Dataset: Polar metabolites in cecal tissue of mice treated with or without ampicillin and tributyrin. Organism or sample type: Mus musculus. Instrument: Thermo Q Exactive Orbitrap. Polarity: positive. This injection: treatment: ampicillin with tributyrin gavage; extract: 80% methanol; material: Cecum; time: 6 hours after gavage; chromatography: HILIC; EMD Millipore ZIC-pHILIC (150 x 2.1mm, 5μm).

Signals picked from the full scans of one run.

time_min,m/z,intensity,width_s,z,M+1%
12.44,236.149,1.7e5,31,-,-
12.44,289.139,1.3e5,14,-,-
12.44,112.076,1.2e5,21,-,-
12.44,144.928,1.1e5,33,-,-
12.44,100.050,9.3e4,97,-,-
12.44,214.083,9.3e4,12,-,-
12.44,246.181,5.8e4,18,-,-
12.45,838.165,3.0e5,16,1,31
12.45,456.208,6.9e4,21,1,23
12.47,213.064,2.9e5,16,-,-
12.47,154.050,2.4e5,12,1,10
12.47,72.983,1.9e5,8,-,-
12.47,260.124,1.7e5,16,-,-
12.47,185.064,1.2e5,18,-,-
12.47,160.097,7.6e4,27,-,-
12.47,83.085,7.1e4,66,-,-
12.47,160.901,6.3e4,35,-,-
12.50,182.092,6.3e5,16,1,8
12.50,175.071,3.1e5,16,-,-
12.50,188.103,2.7e5,18,-,-
12.50,197.090,2.1e5,16,-,-
12.50,187.133,6.6e4,33,-,-
12.54,216.098,4.9e5,14,1,14
12.54,172.072,2.0e5,14,-,-
12.54,176.092,1.6e5,21,-,-
12.54,158.045,1.5e5,16,-,-
12.54,361.208,1.2e5,16,-,-
12.54,226.180,7.0e4,35,-,-
12.54,228.087,5.7e4,18,-,-
12.57,173.092,6.8e5,18,1,7
12.57,180.087,3.2e5,29,-,-
12.57,189.123,1.9e5,18,-,-
12.57,72.983,1.6e5,18,-,-
12.57,284.134,1.3e5,21,-,-
12.57,245.075,8.0e4,18,-,-
12.57,189.095,6.0e4,12,-,-
12.57,218.042,5.9e4,25,-,-
12.60,202.107,1.3e5,16,-,-
12.60,78.956,1.2e5,35,-,-
12.60,422.106,9.1e4,23,-,-
12.60,261.048,8.1e4,19,-,-
12.60,87.063,7.0e4,25,-,-
12.60,193.974,6.9e4,27,-,-
12.60,81.017,6.5e4,62,-,-
12.60,94.930,6.5e4,39,-,-
12.63,188.092,6.0e5,14,-,-
12.63,162.076,2.3e5,31,-,-
12.63,81.045,2.2e5,16,-,-
12.63,252.144,1.4e5,18,-,-
12.63,177.087,8.6e4,12,-,-
12.63,219.098,8.1e4,16,-,-
12.63,246.134,7.1e4,18,-,-
12.63,92.071,7.1e4,27,-,-
12.63,406.132,6.8e4,23,-,-
12.63,174.076,6.5e4,20,-,-
12.63,277.199,6.3e4,23,-,-
12.63,122.071,6.0e4,21,-,-
12.67,172.133,3.7e5,108,-,-
12.67,155.010,1.7e5,16,-,-
12.67,111.055,1.5e5,97,-,-
12.67,100.039,1.3e5,29,-,-
12.67,315.158,9.8e4,20,-,-
12.67,244.093,9.6e4,14,-,-
12.67,260.161,9.5e4,16,-,-
12.67,128.953,8.7e4,33,-,-
12.67,240.142,8.5e4,31,-,-
12.67,106.075,6.1e4,27,-,-
12.67,274.092,6.0e4,18,-,-
12.70,263.074,5.7e5,18,1,10
12.70,114.091,3.2e5,47,-,-
12.70,279.048,2.9e5,20,1,13
12.70,218.114,1.3e5,19,-,-
12.70,233.107,1.3e5,14,-,-
12.70,381.079,1.3e5,14,-,-
12.70,202.069,1.1e5,25,-,-
12.70,298.097,1.1e5,39,-,-
12.70,365.106,9.2e4,16,-,-
12.70,228.196,8.9e4,68,-,-
12.70,171.149,7.8e4,66,-,-
12.70,345.188,7.6e4,14,-,-
12.70,338.342,6.0e4,31,-,-
12.71,441.156,5.9e4,16,1,20
12.73,239.139,5.7e5,35,-,-
12.73,206.102,2.4e5,14,-,-
12.73,147.076,2.4e5,19,-,-
12.73,220.118,2.1e5,14,-,-
12.73,321.058,1.3e5,18,-,-
12.74,538.175,2.5e5,14,-,-
12.74,554.149,1.4e5,14,1,21
12.76,229.118,5.7e5,23,-,-
12.76,203.053,1.0e5,12,-,-
12.76,159.076,1.0e5,14,-,-
12.76,203.139,8.6e4,14,-,-
12.76,274.187,8.3e4,12,-,-
12.76,198.076,6.9e4,16,-,-
12.76,222.097,5.8e4,25,-,-
12.77,570.326,1.6e5,16,1,28
12.77,453.235,8.9e4,14,1,25
12.80,244.129,5.0e5,12,1,11
12.80,74.071,3.4e5,19,-,-
12.80,163.133,2.3e5,104,-,-
12.80,113.034,1.6e5,95,-,-
12.80,138.600,8.1e4,8,-,-
12.80,304.139,6.8e4,8,-,-
12.80,256.166,6.2e4,29,-,-
12.83,135.102,3.0e5,27,-,-
12.83,404.149,2.7e5,13,-,-
12.83,218.102,1.4e5,12,-,-
12.83,120.065,1.3e5,33,-,-
12.83,308.091,1.2e5,10,-,-
12.83,191.164,1.1e5,72,-,-
12.83,118.122,8.6e4,74,-,-
12.83,265.139,8.3e4,8,-,-
12.84,444.142,2.3e5,10,1,17
12.84,460.116,1.1e5,10,1,21
12.84,465.209,8.0e4,15,1,25
12.84,487.280,7.2e4,12,1,28
12.86,422.159,3.4e5,15,-,-
12.86,247.140,3.2e5,13,-,-
12.86,385.129,2.2e5,11,-,-
12.86,203.103,1.6e5,11,-,-
12.86,363.085,1.4e5,8,-,-
12.87,491.180,4.8e5,9,1,17
12.87,507.155,2.6e5,9,1,18
12.87,701.244,2.5e5,9,1,26
12.87,717.217,9.5e4,9,1,29
12.89,336.087,2.2e5,11,-,-
12.89,60.081,2.0e5,9,-,-
12.89,124.087,1.7e5,75,-,-
12.89,113.107,6.2e4,13,-,-
12.90,446.159,7.1e5,13,1,14
12.90,474.164,2.3e5,17,1,21
12.90,565.156,1.0e5,17,-,-
12.90,679.261,8.7e4,7,1,17
12.90,820.736,8.3e4,13,3,104
12.90,533.295,8.0e4,7,-,-
12.90,440.061,7.2e4,11,-,-
12.90,548.082,5.8e4,11,2,90
12.92,245.114,2.6e5,11,-,-
12.93,469.198,7.2e5,13,1,17
12.93,748.283,3.3e5,11,1,29
12.93,537.697,1.8e5,7,-,-
12.93,445.163,1.7e5,15,-,-
12.93,486.222,1.3e5,13,1,21
12.93,545.182,1.0e5,13,-,-
12.93,764.257,9.9e4,9,-,-
12.95,86.096,6.3e5,7,-,-
12.95,83.060,4.1e5,123,-,-
12.95,258.246,2.5e5,7,-,-
12.95,74.060,2.1e5,108,-,-
12.96,665.746,5.0e5,11,1,14
12.96,662.737,4.1e5,11,2,50
12.96,534.186,3.3e5,13,2,45
12.96,783.300,3.1e5,9,2,62
12.96,673.733,2.6e5,11,2,45
12.96,666.247,1.9e5,11,-,-
12.96,619.187,1.1e5,11,1,26
12.96,794.799,1.1e5,11,-,-
12.96,627.173,1.0e5,15,1,27
12.96,726.301,8.2e4,11,1,29
12.96,451.188,7.4e4,15,-,-
12.96,681.718,6.6e4,7,-,-
12.99,58.065,7.2e5,13,-,-
12.99,184.073,5.6e5,13,-,-
12.99,58.064,4.9e5,19,-,-
12.99,71.073,3.8e5,11,-,-
12.99,361.087,3.7e5,11,-,-
12.99,98.984,3.5e5,13,-,-
12.99,59.072,1.8e5,13,-,-
12.99,522.202,4.3e5,13,-,-
12.99,791.289,2.5e5,11,2,52
12.99,802.284,2.4e5,11,1,32
12.99,593.190,1.5e5,13,-,-
12.99,802.785,9.3e4,11,2,82
12.99,541.208,8.7e4,15,-,-
13.02,57.045,4.7e5,7,-,-
13.02,71.072,2.3e5,7,-,-
13.02,59.073,2.2e5,13,-,-
13.02,780.302,5.9e4,11,-,-
13.02,626.176,5.8e4,15,-,-
13.05,204.123,2.3e5,7,-,-
13.05,493.153,2.0e5,15,1,18
13.05,684.238,1.8e5,15,1,29
13.05,600.267,9.3e4,15,1,24
13.08,777.351,6.6e5,9,1,29
13.08,786.164,5.2e5,15,1,32
13.08,487.199,4.1e5,19,1,20
13.08,580.286,1.3e5,17,1,26
13.08,463.181,9.2e4,15,2,40
13.08,744.301,7.7e4,15,1,36
13.08,471.170,6.8e4,11,-,-
13.11,57.045,6.6e5,7,-,-
13.11,799.334,8.9e4,13,1,39
13.14,558.206,8.1e4,13,-,-
13.18,542.232,3.9e5,13,1,17
13.18,673.301,1.8e5,11,1,22
13.18,782.388,1.3e5,9,-,-
13.18,804.370,8.9e4,11,1,31
13.18,689.274,7.9e4,13,1,26
13.21,525.285,6.9e5,9,1,20
13.21,656.355,8.1e4,9,1,25
13.21,509.181,7.3e4,13,1,19
13.21,825.380,7.0e4,11,1,28
13.21,809.406,6.5e4,11,1,30
13.23,115.050,6.0e5,23,-,-
13.23,264.143,4.0e5,17,-,-
13.24,678.337,1.0e5,9,1,21
13.24,588.111,9.6e4,15,1,19
13.24,547.270,7.0e4,9,1,18
13.26,87.055,3.5e5,11,-,-
13.27,454.252,5.7e4,19,1,26
13.30,361.165,5.6e5,17,-,-
13.33,343.165,7.1e5,15,-,-
13.36,191.103,4.5e5,11,-,-
13.39,250.051,7.4e5,17,-,-
13.39,247.129,4.9e5,11,-,-
13.39,167.013,2.1e5,29,-,-
13.39,335.094,1.7e5,6,-,-
13.39,58.065,1.2e5,10,-,-
13.42,234.077,4.9e5,15,-,-
13.42,264.119,2.7e5,15,-,-
13.42,164.029,2.5e5,11,-,-
13.42,194.118,2.2e5,34,-,-
13.42,102.091,2.1e5,46,-,-
13.43,530.306,1.6e5,11,1,25
13.43,576.194,8.0e4,11,1,23
13.43,452.118,5.6e4,13,1,21
13.46,365.106,4.0e5,11,-,-
13.46,91.052,3.5e5,15,-,-
13.46,381.079,2.7e5,13,-,-
13.46,202.082,2.4e5,11,-,-
13.46,593.268,1.2e5,15,1,30
13.46,538.176,9.8e4,15,1,19
13.46,615.250,9.4e4,11,1,27
13.46,631.223,8.4e4,11,1,28
13.49,56.050,4.9e5,19,-,-
13.49,198.087,3.9e5,11,-,-
13.49,107.065,2.7e5,11,-,-
13.49,160.076,2.7e5,19,-,-
13.49,121.062,2.5e5,11,-,-
13.49,161.092,2.3e5,13,-,-
13.49,286.140,2.0e5,15,-,-
13.49,150.113,2.0e5,38,-,-
13.49,78.067,1.9e5,15,-,-
13.49,188.092,1.6e5,13,-,-
13.49,158.118,1.5e5,38,-,-
13.49,151.096,1.2e5,34,-,-
13.49,270.120,1.1e5,10,-,-
13.49,113.071,9.6e4,34,-,-
13.49,60.056,8.4e4,31,-,-
13.49,89.079,8.2e4,36,-,-
13.49,110.060,6.1e4,31,-,-
13.49,590.210,1.7e5,13,1,23
13.49,565.156,9.8e4,19,1,30
13.52,74.096,6.6e5,180,-,-
13.52,395.095,5.8e5,11,-,-
13.52,144.982,3.6e5,17,-,-
13.52,122.081,3.2e5,34,-,-
13.52,194.033,2.6e5,21,-,-
13.52,146.980,1.8e5,13,-,-
13.52,143.082,1.1e5,19,-,-
13.52,166.086,1.0e5,34,-,-
13.52,70.065,1.0e5,33,-,-
13.52,226.180,9.1e4,27,-,-
13.52,115.086,8.3e4,15,-,-
13.52,139.087,7.1e4,17,-,-
13.52,345.214,5.9e4,10,-,-
13.52,129.102,5.8e4,15,-,-
13.52,154.086,5.7e4,17,-,-
13.53,735.254,3.4e5,13,1,27
13.53,476.198,3.4e5,13,1,20
13.53,446.188,3.3e5,13,1,17
13.53,503.258,5.8e4,15,1,24
13.55,140.034,7.2e5,19,-,-
13.55,176.092,4.7e5,13,-,-
13.55,130.086,3.3e5,44,-,-
13.55,163.133,3.0e5,19,-,-
13.55,124.039,2.0e5,331,-,-
13.55,99.055,1.3e5,40,-,-
13.55,261.056,1.3e5,11,-,-
13.55,58.065,1.3e5,11,-,-
13.55,241.155,1.2e5,34,-,-
13.55,253.122,1.1e5,29,-,-
13.55,101.115,1.1e5,38,-,-
13.55,214.099,1.1e5,32,-,-
13.55,109.028,9.5e4,15,-,-
13.55,84.081,9.2e4,51,-,-
13.55,103.086,7.8e4,29,-,-
13.55,97.028,7.5e4,8,-,-
13.55,137.071,7.3e4,13,-,-
13.55,279.134,7.2e4,19,-,-
13.55,256.093,7.0e4,12,-,-
13.55,297.145,6.1e4,21,-,-
13.58,180.087,5.4e5,27,-,-
13.58,262.129,4.5e5,13,-,-
13.58,374.166,3.5e5,15,-,-
13.58,160.108,3.0e5,15,-,-
13.58,269.040,2.3e5,13,-,-
13.58,236.113,1.2e5,21,-,-
13.58,187.133,9.3e4,34,-,-
13.58,285.014,8.5e4,13,-,-
13.58,81.045,8.3e4,12,-,-
13.58,195.123,8.2e4,17,-,-
13.62,195.086,2.7e5,17,-,-
13.62,357.139,1.4e5,15,-,-
13.62,232.093,1.3e5,13,-,-
13.62,344.091,1.0e5,12,-,-
13.62,218.102,9.8e4,21,-,-
13.62,275.135,9.5e4,12,-,-
13.62,147.113,9.2e4,29,-,-
13.62,172.097,9.1e4,21,-,-
13.62,142.086,9.0e4,19,-,-
13.62,204.098,7.1e4,13,-,-
13.62,302.087,7.1e4,12,-,-
13.62,115.123,6.8e4,25,-,-
13.62,572.197,1.1e5,13,1,24
13.62,534.192,6.8e4,17,1,21
13.65,178.059,6.3e5,21,-,-
13.65,286.151,1.6e5,15,-,-
13.65,174.087,1.2e5,34,-,-
13.65,103.050,1.0e5,15,-,-
13.65,279.119,1.0e5,17,-,-
13.65,361.068,9.2e4,13,-,-
13.65,343.209,8.8e4,17,-,-
13.65,187.070,6.4e4,15,-,-
13.65,173.021,6.2e4,12,-,-
13.65,588.955,7.2e4,21,3,88
13.68,266.160,4.5e5,34,-,-
13.68,111.075,2.2e5,27,-,-
13.68,192.087,1.7e5,27,-,-
13.68,164.091,1.1e5,31,-,-
13.68,210.076,6.0e4,13,-,-
13.69,810.134,1.5e5,15,1,31
13.69,440.177,6.2e4,23,-,-
13.71,162.076,5.5e5,17,-,-
13.71,61.040,3.5e5,42,-,-
13.71,164.085,2.5e5,27,-,-
13.71,361.172,2.3e5,17,-,-
13.71,199.083,2.1e5,15,-,-
13.71,323.127,1.5e5,13,-,-
13.71,117.102,1.4e5,34,-,-
13.71,317.193,1.2e5,15,-,-
13.71,235.092,1.1e5,13,-,-
13.71,58.065,1.1e5,6,-,-
13.71,261.108,1.0e5,19,-,-
13.71,171.149,8.5e4,29,-,-
13.71,83.085,7.1e4,23,-,-
13.71,98.071,6.0e4,23,-,-
13.74,112.087,7.1e5,74,-,-
13.74,132.102,4.8e5,172,-,-
13.74,185.056,3.0e5,13,-,-
13.74,95.060,2.6e5,46,-,-
13.74,264.108,1.9e5,17,-,-
13.74,112.023,1.9e5,13,-,-
13.74,184.073,1.6e5,23,-,-
13.74,259.093,1.5e5,15,-,-
13.74,144.102,1.4e5,38,-,-
13.74,348.129,1.2e5,15,-,-
13.74,366.064,1.2e5,11,-,-
13.74,367.164,1.2e5,21,-,-
13.74,277.199,1.0e5,32,-,-
13.74,194.102,1.0e5,19,-,-
13.74,173.092,8.1e4,15,-,-
13.74,404.037,8.0e4,8,-,-
13.74,231.109,7.8e4,13,-,-
13.74,368.061,7.1e4,11,-,-
13.74,271.092,6.9e4,10,-,-
13.74,402.040,6.6e4,10,-,-
13.77,82.052,2.1e5,25,-,-
13.77,92.016,1.9e5,17,-,-
13.77,304.161,1.7e5,19,-,-
13.77,200.067,1.5e5,23,-,-
13.77,81.045,1.1e5,13,-,-
13.77,346.161,9.5e4,13,-,-
13.77,219.098,9.4e4,17,-,-
13.77,81.017,7.9e4,36,-,-
13.77,294.118,6.5e4,19,-,-
13.77,226.071,5.9e4,10,-,-
13.77,220.118,5.7e4,11,-,-
13.81,248.113,6.1e5,15,1,11
13.81,328.114,3.0e5,11,-,-
13.81,381.079,2.7e5,11,-,-
13.81,118.079,2.5e5,25,-,-
13.81,89.071,1.8e5,36,-,-
13.81,220.082,1.3e5,11,-,-
13.81,232.082,9.5e4,17,-,-
13.81,111.092,8.3e4,21,-,-
13.81,117.054,7.5e4,25,-,-
13.81,366.109,7.2e4,8,-,-
13.81,192.050,6.4e4,13,-,-
13.81,111.030,5.8e4,19,-,-
13.81,713.068,8.0e4,11,1,10
13.81,711.071,6.7e4,11,-,-
13.84,238.092,5.7e5,13,-,-
13.84,360.150,2.8e5,15,-,-
13.84,240.142,1.4e5,31,-,-
13.84,244.191,1.3e5,38,-,-
13.84,228.098,1.3e5,17,-,-
13.84,185.960,1.1e5,8,-,-
13.84,144.066,9.8e4,27,-,-
